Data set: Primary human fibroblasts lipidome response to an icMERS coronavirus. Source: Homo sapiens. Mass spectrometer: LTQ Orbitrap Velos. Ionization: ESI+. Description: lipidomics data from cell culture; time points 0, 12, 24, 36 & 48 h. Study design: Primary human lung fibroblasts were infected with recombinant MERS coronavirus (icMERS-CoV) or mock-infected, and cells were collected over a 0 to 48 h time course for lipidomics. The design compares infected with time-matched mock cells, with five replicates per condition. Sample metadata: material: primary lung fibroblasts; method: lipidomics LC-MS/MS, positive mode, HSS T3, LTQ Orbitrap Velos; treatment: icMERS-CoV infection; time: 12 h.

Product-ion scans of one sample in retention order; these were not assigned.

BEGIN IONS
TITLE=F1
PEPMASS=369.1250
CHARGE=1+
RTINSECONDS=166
113.9622 2
115.9596 3
159.9751 40
160.9753 30
161.9624 100
208.0294 21
209.0539 7
210.0386 5
234.0182 6
336.2101 7
337.1354 23
351.2739 2
END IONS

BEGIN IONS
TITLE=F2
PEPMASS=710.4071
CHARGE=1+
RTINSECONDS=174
221.1069 6
265.1354 6
354.2443 5
361.6608 7
369.4425 5
445.3864 9
448.4102 100
493.2745 96
505.4510 5
515.3261 6
527.3483 5
585.6212 12
647.4526 7
650.5168 6
656.5781 5
664.5154 15
665.6317 6
675.3130 22
678.5821 5
686.4979 5
693.4979 46
701.6860 13
END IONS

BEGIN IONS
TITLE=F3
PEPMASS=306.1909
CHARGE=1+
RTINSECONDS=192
115.0608 38
116.0909 6
125.0724 21
143.0736 21
156.1725 18
165.1018 11
169.0948 37
171.0956 9
171.9818 6
173.2142 9
185.0952 18
187.0122 13
190.0880 10
199.0898 7
207.1655 12
215.1476 13
232.1416 77
243.1491 100
253.1448 14
261.1200 63
288.2023 81
289.2490 71
END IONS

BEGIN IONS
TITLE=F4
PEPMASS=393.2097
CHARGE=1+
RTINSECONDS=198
148.9891 9
167.9324 11
220.8863 11
229.1155 60
235.1651 12
241.1151 10
279.1558 9
281.2792 21
290.2986 12
291.2589 12
305.3070 15
311.2703 100
317.1955 15
333.3602 15
335.2245 24
352.3639 15
361.3496 21
362.3437 12
375.3160 77
376.3034 39
384.8801 40
386.9416 11
END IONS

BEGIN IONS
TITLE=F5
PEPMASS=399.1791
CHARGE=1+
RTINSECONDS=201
91.0355 2
99.1016 2
101.9443 2
128.9534 19
133.0852 5
170.0321 2
182.1642 3
191.0517 2
234.9167 3
266.8979 5
267.1205 3
292.8728 3
296.7736 2
311.1440 3
311.6640 2
340.8817 19
399.1766 100
END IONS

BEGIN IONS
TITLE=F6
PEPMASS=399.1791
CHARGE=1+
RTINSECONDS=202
99.0668 8
129.0352 23
133.1288 19
147.9928 7
193.1657 10
239.2115 7
249.3072 14
251.0880 8
255.1892 100
267.1262 13
273.2882 15
293.0246 11
299.1524 18
311.2029 12
339.2790 8
350.1732 11
354.1822 26
355.1842 8
367.1117 10
372.0815 7
381.3460 26
390.7737 13
END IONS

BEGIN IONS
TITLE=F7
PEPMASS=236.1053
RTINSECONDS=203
97.0884 7
138.1279 1
150.0315 1
177.0549 1
178.0628 12
179.1067 1
219.1021 17
236.1048 100
END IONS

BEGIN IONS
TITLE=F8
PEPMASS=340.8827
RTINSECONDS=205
128.9534 100
234.9178 37
340.8811 14
END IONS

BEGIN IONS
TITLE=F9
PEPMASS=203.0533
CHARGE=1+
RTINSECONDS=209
128.9002 3
128.9530 9
133.1007 3
136.1248 2
150.0405 6
161.0959 5
161.1338 4
162.0341 8
163.0174 3
174.1313 3
203.0527 100
END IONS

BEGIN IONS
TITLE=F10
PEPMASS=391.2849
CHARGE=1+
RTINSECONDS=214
70.9662 9
113.0259 20
148.9682 100
166.9707 13
260.9963 14
279.1020 61
280.1316 2
373.0193 6
END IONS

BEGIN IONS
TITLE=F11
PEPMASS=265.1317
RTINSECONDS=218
97.0808 8
122.0162 31
133.0829 13
135.0845 12
143.8987 27
150.9874 4
165.1701 16
193.1953 10
203.2457 9
206.1654 100
207.2404 5
217.0812 9
221.1398 50
229.1455 6
237.0897 22
247.2220 84
END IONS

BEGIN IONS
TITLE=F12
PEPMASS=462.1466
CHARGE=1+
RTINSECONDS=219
86.0639 2
133.0200 2
306.1689 2
324.1009 2
341.1714 2
372.2789 2
385.0157 3
405.2812 5
415.3396 3
416.4665 14
417.4528 11
434.9457 2
444.3722 16
445.2643 100
END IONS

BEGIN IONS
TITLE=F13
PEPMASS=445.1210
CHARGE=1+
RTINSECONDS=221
141.1113 2
245.2509 2
341.1053 5
359.0931 3
399.7100 3
406.8008 2
427.3790 7
428.4184 16
429.2367 82
436.7712 100
437.3959 31
END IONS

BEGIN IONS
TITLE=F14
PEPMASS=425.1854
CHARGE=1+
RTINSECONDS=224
160.0439 100
210.1854 69
213.8462 61
271.3132 57
303.0340 61
381.7364 63
END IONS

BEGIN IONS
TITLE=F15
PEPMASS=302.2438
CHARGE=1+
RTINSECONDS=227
100.1024 13
102.0834 50
149.1480 10
151.1559 9
167.1008 9
171.1541 10
172.0973 13
197.1633 10
201.1655 9
209.2491 9
226.9006 11
229.1945 9
239.1751 18
256.1252 15
257.2805 16
259.3134 22
267.2668 19
284.2631 80
285.2531 100
287.1472 24
288.2953 10
293.7384 8
END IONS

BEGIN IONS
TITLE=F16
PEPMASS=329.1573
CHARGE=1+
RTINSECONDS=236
123.0609 16
125.0340 3
136.9811 32
138.0702 6
140.0276 3
165.1616 3
175.0930 3
177.0842 4
181.0751 22
183.0146 26
195.1107 19
197.1065 32
211.1350 4
239.1754 7
241.2012 2
250.9669 11
253.0241 15
255.0845 100
269.1938 4
284.1996 2
311.2325 4
312.2739 4
END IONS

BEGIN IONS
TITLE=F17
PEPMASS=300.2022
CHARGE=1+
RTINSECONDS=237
124.0568 4
152.1997 12
160.0973 4
165.1141 14
169.1808 6
170.1910 6
195.1139 10
203.2303 5
226.1906 7
241.9098 3
255.2596 36
265.1685 4
268.3239 16
282.1663 27
283.2082 100
END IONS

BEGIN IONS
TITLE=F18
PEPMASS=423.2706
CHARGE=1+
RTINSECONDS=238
158.0230 19
198.0180 26
283.1913 14
291.2318 22
293.1568 74
294.2968 68
295.3477 14
328.9751 21
331.3463 16
346.1435 23
349.3250 28
360.2734 28
363.1871 42
364.2722 20
365.3333 23
379.1864 64
382.0688 16
405.2957 95
406.4868 51
414.6781 100
415.3782 91
417.2014 19
END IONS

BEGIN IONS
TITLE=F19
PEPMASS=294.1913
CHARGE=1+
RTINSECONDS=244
99.0703 15
101.0632 32
121.0659 9
123.0880 50
131.0501 21
181.1559 31
189.1752 6
195.1764 6
206.1665 10
213.0885 6
220.2441 22
230.2905 9
231.1890 70
235.2403 5
236.1533 23
248.1790 65
249.1420 29
258.2990 9
259.2312 7
264.0417 7
276.2702 100
277.2126 18
END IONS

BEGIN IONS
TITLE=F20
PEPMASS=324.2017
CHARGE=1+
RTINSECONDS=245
109.1435 10
112.0022 12
123.0265 13
131.0039 11
149.0974 13
152.1356 16
152.9920 28
173.1714 32
176.1391 13
180.1516 21
193.1761 14
194.1544 18
240.2675 17
249.1820 22
261.2860 13
267.2108 11
279.1519 92
289.1650 37
292.2232 11
296.1607 50
299.3582 22
306.3802 100
END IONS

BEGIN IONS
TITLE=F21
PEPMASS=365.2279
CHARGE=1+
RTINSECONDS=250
115.0130 20
128.9547 10
138.1187 8
151.0066 7
181.0382 8
205.1971 8
208.0221 7
216.0252 8
220.9645 12
261.1238 12
264.9584 16
268.0645 24
275.2177 8
302.2715 21
303.0378 9
305.2255 39
306.2964 9
319.3986 11
322.8442 9
327.9438 9
347.2780 100
348.2357 12
END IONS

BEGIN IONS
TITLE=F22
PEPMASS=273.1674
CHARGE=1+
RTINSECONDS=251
81.0586 4
90.0891 25
91.0720 6
111.0011 3
123.0843 4
147.1219 4
160.1592 4
197.0956 8
198.1736 4
201.1954 36
211.2071 3
223.1748 3
227.1302 15
228.2008 8
231.0837 2
241.0875 3
245.2201 9
255.1539 100
256.1541 28
258.3012 3
259.0090 3
262.1714 5
END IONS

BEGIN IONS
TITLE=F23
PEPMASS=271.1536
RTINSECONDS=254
95.0873 11
96.9661 13
101.0475 16
111.0828 6
113.0084 100
123.0754 11
125.0585 8
137.0369 12
138.0495 10
138.9926 35
155.1279 10
156.1040 7
169.9713 9
171.0176 88
187.0205 6
197.0868 68
211.0768 4
227.2870 19
228.2639 8
239.0938 25
253.2126 38
254.0966 6
END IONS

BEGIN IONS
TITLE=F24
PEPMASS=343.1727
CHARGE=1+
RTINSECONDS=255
111.0300 3
123.0225 19
137.0172 8
152.8301 4
154.8553 6
181.1060 15
193.1456 4
195.1049 36
197.0692 7
207.1396 6
211.0742 26
213.0876 15
225.0188 4
237.2233 8
240.1705 31
243.0460 5
255.1137 100
269.2004 47
280.2920 4
283.1595 12
297.2580 9
325.2323 21
END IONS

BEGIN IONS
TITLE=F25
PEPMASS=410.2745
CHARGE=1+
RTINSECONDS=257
97.0563 19
98.9447 17
101.0475 13
111.0372 12
123.0538 37
137.0712 13
141.0573 19
157.1474 12
165.0591 10
171.1661 18
179.1064 12
195.2494 13
213.0761 19
221.2113 10
279.2870 14
295.2932 36
313.2982 16
329.2035 97
347.1759 76
365.2673 20
375.2876 18
392.3558 100
END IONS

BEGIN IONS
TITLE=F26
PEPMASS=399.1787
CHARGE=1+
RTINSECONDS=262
133.0881 10
179.0793 10
181.0725 29
193.1479 28
195.0524 16
249.2457 11
253.1702 14
255.2749 100
267.1475 33
273.1833 10
283.1039 10
295.2596 12
299.2541 23
311.2270 27
325.1577 24
329.1047 9
339.1322 60
354.3130 22
363.4376 10
367.2813 19
380.3171 11
381.3950 45
END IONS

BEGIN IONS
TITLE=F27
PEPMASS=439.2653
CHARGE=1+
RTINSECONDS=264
191.0175 29
255.1838 23
260.2899 15
267.8650 28
283.1873 17
288.3473 29
311.3156 22
315.7737 13
342.2652 13
351.2647 15
357.3039 18
363.3266 59
365.3746 35
366.3513 19
379.2305 47
381.2716 39
383.0772 20
395.1935 75
398.3285 15
404.2328 31
416.2966 30
421.3319 100
END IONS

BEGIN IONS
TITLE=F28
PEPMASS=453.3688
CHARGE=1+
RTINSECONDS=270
208.1503 4
209.1473 2
210.1257 65
226.1473 20
227.1764 35
244.1335 22
417.4142 11
418.5108 5
435.3884 100
436.3774 22
END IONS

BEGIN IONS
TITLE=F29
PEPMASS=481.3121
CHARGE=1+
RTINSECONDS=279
99.1204 11
151.0234 11
157.0834 48
179.0960 14
181.0408 10
215.1613 16
353.3698 37
367.3542 11
369.3246 54
371.2577 9
383.3130 11
387.3522 100
399.3739 30
404.2641 9
405.4179 86
421.4641 17
422.7262 9
423.4041 54
436.4218 11
445.4542 10
446.3895 9
463.3834 41
END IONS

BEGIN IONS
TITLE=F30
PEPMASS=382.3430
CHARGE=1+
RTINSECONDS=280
140.0821 100
207.0154 8
226.1455 7
231.0537 9
245.1893 11
248.0336 10
281.3322 8
301.3451 6
303.3387 14
307.2875 12
308.3709 18
309.1805 7
311.2106 5
319.3144 9
324.0217 7
336.3091 6
337.2596 13
350.2388 9
364.3087 90
365.3116 47
366.4321 9
371.9013 16
END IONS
